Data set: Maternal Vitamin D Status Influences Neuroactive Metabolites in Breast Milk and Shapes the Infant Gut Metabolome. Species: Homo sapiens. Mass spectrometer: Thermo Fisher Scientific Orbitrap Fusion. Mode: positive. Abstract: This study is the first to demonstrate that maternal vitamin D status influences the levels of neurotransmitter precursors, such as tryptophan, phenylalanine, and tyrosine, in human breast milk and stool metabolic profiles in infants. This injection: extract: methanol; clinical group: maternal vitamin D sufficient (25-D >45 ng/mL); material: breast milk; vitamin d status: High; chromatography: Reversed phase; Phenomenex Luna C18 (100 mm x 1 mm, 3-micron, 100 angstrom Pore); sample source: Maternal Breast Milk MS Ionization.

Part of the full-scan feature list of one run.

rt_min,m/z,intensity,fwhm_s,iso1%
14.35,576.3945,2.2e4,13,34
14.35,164.1070,1.3e4,10,-
14.37,207.1240,2.6e4,13,-
14.37,372.3041,1.7e4,5,-
14.38,620.4204,2.2e4,13,-
14.42,371.3318,4.9e4,4,-
14.42,214.1802,2.9e4,8,-
14.42,603.3942,2.0e4,11,-
14.46,647.4198,1.8e4,12,-
14.47,127.0155,4.4e4,8,-
14.47,371.2274,1.7e4,6,-
14.47,371.3004,5.0e4,8,-
14.47,228.1359,4.9e4,8,-
14.47,213.1598,1.5e4,8,-
14.49,205.0600,4.1e4,8,-
14.49,371.3443,1.4e4,13,-
14.51,165.9829,1.8e4,31,-
14.51,372.3040,1.5e4,5,-
14.51,371.3628,1.4e4,5,-
14.54,210.5330,1.6e4,32,-
14.55,368.2645,1.3e4,17,-
14.56,323.2064,2.2e4,14,-
14.58,346.2274,2.3e4,11,42
14.58,345.1882,1.3e4,12,-
14.59,372.3040,1.5e4,5,-
14.62,129.0546,1.0e5,10,-
14.65,130.1227,4.1e4,12,-
14.65,371.3665,1.5e4,11,-
14.65,196.1332,1.5e4,13,-
14.66,376.7535,1.7e4,7,-
14.67,368.2406,3.1e4,11,-
14.67,371.3401,1.9e4,19,-
14.68,371.3006,7.2e4,16,22
14.70,368.7424,1.4e4,11,-
14.71,371.2917,1.5e4,9,-
14.72,129.0546,1.1e5,5,-
14.72,371.3288,5.8e4,20,-
14.72,371.3441,1.2e4,13,-
14.73,141.0910,2.1e4,38,-
14.73,390.2535,1.8e4,13,-
14.75,152.0165,3.4e4,11,-
14.76,144.1383,6.5e4,10,11
14.84,371.3006,6.2e4,3,-
14.86,297.0657,1.2e4,7,-
14.87,165.9829,2.2e4,14,-
14.89,185.1172,1.4e4,93,-
14.90,274.2740,3.8e4,8,-
14.94,371.3006,6.0e4,6,-
14.94,269.1747,2.8e4,10,19
14.94,363.1650,1.9e4,8,-
14.95,129.0546,1.0e5,6,-
14.99,129.0546,9.9e4,7,-
14.99,372.3042,1.5e4,19,-
15.03,371.2667,1.2e4,8,-
15.04,201.9757,1.5e4,81,-
15.05,372.3038,1.6e4,5,-
15.08,353.2352,1.4e4,13,-
15.11,371.3004,6.5e4,11,27
15.12,200.2373,2.5e4,7,-
15.14,139.0179,2.7e4,560,-
15.17,129.0546,1.1e5,6,-
15.17,309.2060,2.3e4,14,25
15.17,375.2479,1.2e4,12,-
15.17,371.3005,6.3e4,6,26
15.18,147.0652,8.2e4,133,-
15.19,371.2632,1.5e4,15,-
15.20,129.0546,1.0e5,8,-
15.23,192.0768,1.5e4,10,-
15.24,371.3007,6.0e4,4,-
15.24,125.0961,6.0e4,19,-
15.24,543.9829,3.0e4,146,-
15.24,288.2533,1.7e4,10,-
15.26,219.5383,1.3e4,4,-
15.29,412.3266,3.1e4,11,-
15.29,371.3651,1.5e4,8,-
15.29,214.2529,1.2e4,7,-
15.29,367.2692,1.1e5,12,22
15.30,225.1121,1.4e4,11,-
15.31,384.2954,4.8e4,10,-
15.31,389.2508,4.6e4,9,24
15.31,403.0923,3.7e4,14,-
15.31,500.9560,1.8e4,149,-
15.33,156.1383,1.7e4,15,-
15.34,371.3007,6.8e4,15,-
15.34,200.1645,1.4e4,13,-
15.37,293.1958,2.9e4,12,-
15.37,372.3041,1.4e4,6,-
15.38,371.2927,1.6e4,5,-
15.39,338.2537,1.3e4,12,-
15.40,315.1780,1.3e4,10,-
15.41,129.0546,9.8e4,6,-
15.41,288.2897,5.2e4,16,-
15.42,371.3462,1.4e4,5,-
15.44,129.0546,1.0e5,2,-
15.44,244.2635,1.4e4,13,-
15.44,371.3287,5.0e4,2,-
15.45,230.2478,1.4e4,9,-
15.47,371.3302,4.2e4,3,-
15.49,179.1067,3.8e4,16,-
15.50,372.3044,1.3e4,13,-
15.51,136.0182,5.3e4,4,-
15.51,255.0638,3.3e4,8,-
15.51,381.2481,1.6e4,14,-
15.52,327.1126,6.5e4,6,16
15.52,229.0396,5.5e4,8,10
15.52,136.0098,1.8e4,6,-
15.52,136.0241,1.0e5,13,8
15.52,136.0407,1.4e4,10,-
15.53,371.0834,1.3e4,8,-
15.53,255.0391,1.2e4,8,-
15.54,373.1364,8.3e4,9,-
15.55,371.3289,5.1e4,5,-
15.55,137.0185,2.9e4,16,-
15.55,135.0136,1.2e4,13,-
15.59,129.0547,9.5e4,3,-
15.59,109.0107,1.9e4,13,-
15.59,137.0209,5.9e4,17,-
15.62,136.0183,5.0e4,4,-
15.63,136.0254,4.9e4,9,-
15.71,178.1590,1.5e4,9,-
15.73,173.1648,7.0e4,8,10
15.73,371.3006,5.6e4,13,-
15.75,312.0892,1.2e4,7,-
15.76,311.0813,1.5e4,7,-
15.78,371.3005,6.1e4,3,25
15.79,180.1383,1.8e4,7,-
15.79,129.0699,1.4e4,14,-
15.80,371.3286,7.7e4,14,-
15.81,140.0528,2.1e4,24,-
15.81,371.3649,1.2e4,12,-
15.82,123.0805,1.7e4,10,-
15.82,201.9756,1.4e4,6,-
15.84,213.1485,1.3e4,5,-
15.85,129.0546,9.8e4,4,-
15.85,371.2636,1.4e4,18,-
15.86,371.3005,5.8e4,7,-
15.88,136.0245,2.7e4,8,-
15.89,136.0253,2.0e4,5,-
15.89,123.0805,1.3e4,9,-
15.91,129.0546,9.3e4,4,-
15.91,371.3004,5.1e4,2,-
15.92,371.3348,3.3e4,3,-
15.92,170.1540,2.3e4,10,-
15.93,338.2016,4.3e4,9,-
15.93,219.0569,1.6e4,12,-
15.93,219.1380,1.4e4,11,-
15.95,371.3005,5.6e4,4,-
15.95,202.1438,2.3e4,8,-
15.96,237.1485,1.8e4,14,-
15.97,244.1907,3.7e4,8,20
15.97,372.3041,1.3e4,5,-
15.98,226.1802,4.2e4,7,-
15.98,129.0546,9.2e4,3,-
15.99,371.2276,1.7e4,8,-
15.99,310.0498,1.3e4,8,-
16.01,117.0699,1.0e5,11,-
16.02,162.1026,7.8e4,15,-
16.02,371.3004,5.2e4,2,-
16.02,449.2014,1.7e4,6,-
16.05,371.3005,5.7e4,3,24
16.09,110.0201,5.2e4,340,-
16.12,371.3003,5.5e4,4,27
16.12,403.0922,4.0e4,12,-
16.13,195.1380,4.9e4,11,16
16.13,371.3667,1.3e4,24,-
16.15,295.2267,6.8e4,10,21
16.15,180.1383,2.4e4,7,-
16.15,173.1172,1.5e4,15,-
16.16,277.2162,1.9e4,10,-
16.16,371.3429,1.5e4,9,-
16.17,213.1486,2.5e4,9,-
16.18,129.0547,1.0e5,34,-
16.20,313.2372,1.6e4,11,-
16.20,270.9632,1.2e4,7,-
16.20,221.0743,1.0e5,8,14
16.20,425.3106,2.5e4,13,25
16.20,348.2744,2.1e4,11,-
16.20,419.1602,1.3e4,22,-
16.22,201.9757,1.2e4,22,-
16.23,304.0617,2.7e4,52,-
16.24,371.3005,4.8e4,8,-
16.24,442.3371,1.7e4,13,-
16.25,371.3310,5.2e4,2,-
16.26,214.1802,2.2e4,16,-
16.26,304.0578,1.4e4,26,-
16.26,371.3637,1.3e4,4,-
16.26,227.1642,1.6e4,13,-
16.27,148.0869,3.3e4,19,-
16.28,152.9949,1.9e4,399,-
16.28,211.5522,1.5e4,90,-
16.29,217.9566,8.2e4,54,-
16.29,372.3042,1.6e4,23,-
16.29,117.0910,5.2e4,9,-
16.29,371.3361,2.4e4,25,-
16.29,371.2634,1.3e4,9,-
16.29,201.9756,1.2e4,4,-
16.33,220.5385,4.0e4,96,-
16.33,558.1417,1.3e4,26,-
16.33,123.0804,1.2e4,4,-
16.34,387.3215,1.5e4,8,-
16.35,139.1118,3.9e4,16,-
16.35,186.1309,2.1e4,68,-
16.35,305.0552,1.2e4,47,-
16.36,201.9758,1.4e4,9,-
16.37,301.0630,1.9e4,44,-
16.37,371.2274,1.3e4,9,-
16.38,316.3209,3.5e4,23,-
16.38,545.9784,1.3e4,30,-
16.40,371.3005,5.5e4,8,-
16.43,371.3448,1.2e4,20,-
16.46,371.3280,5.3e4,14,-
16.46,452.1883,1.9e4,8,35
16.48,309.1997,1.3e4,9,-
16.49,281.0601,4.1e4,11,-
16.49,583.4535,3.8e4,15,41
16.50,351.2377,4.3e4,13,-
16.50,286.0866,1.5e4,8,-
16.50,261.1275,1.2e4,10,-
16.50,291.0889,6.8e4,9,14
16.50,219.1240,5.7e4,7,16
16.50,143.5587,5.4e4,9,-
16.50,210.1377,3.5e4,7,27
16.50,135.5725,2.9e4,8,-
16.50,283.0605,2.8e4,9,-
16.50,381.3207,2.5e4,7,-
16.50,368.2644,2.4e4,13,25
16.50,220.1218,2.3e4,6,-
16.50,403.3028,2.1e4,6,-
16.50,285.0566,1.5e4,9,-
16.50,332.0921,1.3e4,9,-
16.51,434.2321,5.8e4,6,-
16.51,229.1200,4.9e4,10,-
16.51,208.1907,4.7e4,10,12
16.51,218.1238,3.3e4,6,37
16.51,165.0722,3.2e4,9,-
16.51,145.5566,2.4e4,9,-
16.51,295.1036,2.0e4,9,-
16.52,230.0474,5.1e4,9,9
16.52,295.0847,2.1e4,9,-
16.52,234.0432,2.1e4,11,-
16.52,238.0737,1.9e4,13,-
16.52,166.0699,1.6e4,9,-
16.53,396.2953,1.7e4,13,-
16.54,275.1165,2.7e4,9,-
16.54,213.1397,1.4e4,6,-
16.55,144.5588,6.5e4,9,-
16.55,371.3006,5.8e4,7,-
16.55,373.2194,3.0e4,12,16
16.55,193.1684,1.9e4,8,-
16.55,288.0857,1.5e4,9,-
16.56,251.1641,3.1e4,10,20
16.56,205.1435,1.9e4,9,-
16.56,191.1699,1.5e4,6,-
16.56,227.1277,1.2e4,4,-
16.57,150.0372,1.5e4,9,-
16.58,371.3281,5.1e4,10,-
16.67,325.0971,1.5e4,5,-
16.67,187.9567,1.3e4,125,-
16.68,257.2223,3.1e4,8,22
16.68,155.1067,2.4e4,23,-
16.69,371.3637,1.4e4,8,-
16.70,371.0833,1.3e4,39,-
16.71,371.3006,6.0e4,7,24
16.72,309.2060,2.1e4,18,-
16.72,442.0400,1.6e4,105,-
16.77,371.3006,5.7e4,5,-
16.79,284.1856,1.4e4,12,-
16.80,371.3283,5.4e4,13,-
16.81,163.0754,8.1e4,21,12
16.81,239.1278,6.4e4,11,18
16.82,261.1097,4.5e4,9,-
16.82,151.1118,1.2e4,18,-
16.82,372.3040,1.2e4,3,-
16.83,129.0547,9.8e4,18,-
16.86,147.0805,1.9e4,19,-
16.91,371.3006,6.3e4,10,-
16.93,332.9065,1.3e4,8,-
16.94,137.9875,7.1e4,475,-
16.94,238.0737,1.2e4,14,-
16.95,330.9096,1.6e4,7,-
16.95,280.7353,3.3e4,11,-
17.00,371.3298,5.0e4,13,-
17.02,311.2216,2.9e4,21,28
17.03,371.3280,4.6e4,4,-
17.04,115.9641,1.1e5,220,-
17.04,159.9618,1.3e4,159,-
17.05,157.1224,1.4e4,17,-
17.06,129.0547,1.0e5,11,-
17.06,343.2954,2.8e4,9,23
17.06,135.0805,1.3e4,15,-
17.07,371.3291,5.0e4,3,-
17.09,165.9829,2.6e4,132,-
17.09,150.0372,2.0e4,11,-
17.09,163.1118,1.5e4,11,-
17.11,221.5363,2.0e4,30,-
17.12,371.3006,6.5e4,13,22
17.12,112.5197,1.3e4,37,-
17.13,176.1182,7.4e4,17,-
17.13,239.1641,1.6e4,40,-
17.14,275.2006,1.3e4,10,-
17.15,176.9719,6.2e4,694,-
17.15,133.9747,1.7e4,562,-
17.16,158.9861,6.2e4,670,-
17.16,293.2111,1.5e4,24,-
17.17,205.0794,1.5e4,11,-
17.17,225.0546,1.4e4,8,-
17.22,129.0546,1.0e5,7,-
17.23,223.0965,1.8e4,11,-
17.24,371.2649,1.4e4,7,-
17.24,371.3370,2.4e4,20,-
17.25,187.9596,2.4e4,339,-
17.25,184.1696,2.2e4,10,-
17.26,371.3006,5.9e4,9,-
17.26,111.9845,2.6e4,587,-
17.27,146.0600,1.2e4,244,-
17.27,429.2480,3.8e4,9,-
17.27,229.1992,1.6e4,14,-
17.28,201.9757,1.5e4,55,-
17.28,372.3043,1.5e4,26,-
17.30,430.2512,1.2e4,7,-
17.31,228.1958,1.0e5,15,-
17.31,205.1434,2.0e4,10,-
17.32,147.0652,7.6e4,25,-
17.33,167.9820,1.3e4,162,-
17.36,371.2271,1.6e4,14,-
17.36,397.3243,3.9e4,46,28
17.39,198.1853,1.4e4,9,-
17.39,329.0919,1.4e4,7,-
17.40,371.3286,5.1e4,9,-
17.42,165.9829,2.6e4,34,-
17.42,136.0757,1.2e4,209,-
17.43,171.9930,1.9e4,112,-
17.44,204.9668,3.2e4,335,-
17.46,129.0547,9.9e4,10,-
17.46,390.2121,1.6e4,8,-
17.46,343.1880,1.3e4,8,-
17.46,345.1543,1.3e4,8,-
17.47,279.0933,4.2e4,8,19
17.47,362.1812,1.3e4,9,-
17.48,371.3007,5.5e4,7,-
17.48,313.2372,1.5e4,27,-
17.51,371.3006,5.9e4,4,-
17.52,371.2629,1.2e4,13,-
17.56,371.3293,4.8e4,4,-
17.57,340.1206,1.6e4,10,-
17.58,176.1182,9.4e4,9,11
17.58,371.3007,5.9e4,7,-
17.58,339.1127,3.4e4,9,-
17.58,342.1209,2.4e4,9,-
17.58,426.3058,1.9e4,11,-
17.58,431.2614,1.3e4,12,-
17.60,409.2794,1.9e4,11,-
17.61,372.3042,1.4e4,11,-
17.63,201.9757,1.4e4,11,-
17.64,293.1089,1.7e4,8,-
17.65,162.1026,1.2e4,16,-
17.66,325.2009,1.7e4,14,-
17.67,291.1954,1.3e4,9,-
17.69,159.1573,3.2e4,10,-
17.69,314.0002,2.0e4,10,-
17.69,371.3429,1.4e4,4,-
17.70,129.0546,1.0e5,15,-
17.70,295.2267,1.5e4,33,-
17.70,225.0605,1.4e4,11,-
17.71,371.3003,5.0e4,2,-
17.72,371.3663,1.4e4,18,-
17.74,224.0632,2.2e4,19,-
17.77,129.0546,1.0e5,3,-
17.78,295.2526,5.3e4,11,-
17.78,289.2161,1.8e4,9,27
17.79,371.3284,5.1e4,14,-
17.81,112.5197,1.2e4,32,-
17.82,227.9828,3.0e4,339,-
17.83,371.3285,5.2e4,12,-
17.84,255.1591,2.2e4,13,-
17.84,371.3006,6.7e4,7,-
17.84,285.0658,1.2e4,10,-
17.85,167.1431,1.3e4,15,-
17.86,165.9829,2.6e4,28,-
17.88,371.3663,1.2e4,13,-
17.89,371.3006,5.9e4,6,-
17.91,516.2374,1.8e4,107,-
17.91,201.9758,1.6e4,35,-
17.92,294.2638,7.5e4,8,16
17.93,271.1879,8.7e4,9,17
17.94,129.0546,9.8e4,5,-
17.94,371.2658,1.2e4,7,-
17.95,225.1961,1.5e4,13,-
17.97,172.1696,3.5e4,9,-
17.98,225.1485,4.3e4,10,-
17.98,184.9609,3.4e4,340,-
17.98,173.1536,2.1e4,14,-
18.01,371.3004,6.0e4,4,-
18.01,216.1383,2.5e4,9,-
18.02,129.0546,9.4e4,5,-
18.03,236.9386,2.8e4,109,-
18.03,371.3399,1.8e4,4,-
18.04,199.9879,5.5e4,605,-
18.06,371.3005,5.7e4,5,-
18.06,307.2267,2.2e4,9,-
